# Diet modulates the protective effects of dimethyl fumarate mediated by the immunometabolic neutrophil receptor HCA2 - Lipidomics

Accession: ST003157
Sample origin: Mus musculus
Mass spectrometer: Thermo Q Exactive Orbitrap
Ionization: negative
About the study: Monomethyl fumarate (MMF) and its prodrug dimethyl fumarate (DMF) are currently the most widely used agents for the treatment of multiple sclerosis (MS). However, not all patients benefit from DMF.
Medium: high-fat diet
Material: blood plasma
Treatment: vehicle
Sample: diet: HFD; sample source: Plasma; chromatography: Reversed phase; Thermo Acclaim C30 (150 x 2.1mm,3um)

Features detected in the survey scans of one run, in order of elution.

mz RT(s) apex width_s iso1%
1769.146 688 1.2e5 13 -
872.564 688 1.2e5 13 -
1742.132 688 1.2e5 18 -
1481.892 688 9.2e4 16 -
1170.531 691 4.6e5 13 -
990.571 691 3.8e5 16 52
1238.514 691 2.7e5 13 -
956.538 691 2.1e5 13 -
815.633 691 1.8e5 13 -
1048.569 691 1.6e5 13 -
1024.528 691 1.5e5 13 -
1010.596 691 1.2e5 13 -
405.190 691 1.2e5 121 -
1112.500 691 1.2e5 13 -
1912.123 691 1.0e5 13 -
792.579 695 8.0e5 16 49
789.615 695 6.0e5 13 40
780.592 695 3.8e5 16 -
1618.942 695 2.8e5 13 -
702.545 695 2.3e5 17 -
936.595 695 2.1e5 17 -
729.594 695 1.4e5 13 -
1802.175 698 4.8e5 16 95
1528.131 698 4.4e5 12 92
1026.539 698 2.9e5 23 69
934.617 698 2.2e5 16 -
1654.212 698 2.1e5 23 153
818.535 698 1.9e5 16 -
889.582 698 1.7e5 29 -
1094.526 698 1.6e5 23 -
1745.216 698 1.6e5 16 -
1758.193 698 1.5e5 20 75
2521.775 698 1.1e5 13 -
2431.716 698 8.5e4 19 -
1646.133 701 7.7e5 13 105
924.635 701 6.3e5 16 59
870.579 701 5.9e5 20 59
2551.816 701 5.4e5 13 179
1554.146 701 5.3e5 16 83
2503.806 701 4.7e5 13 105
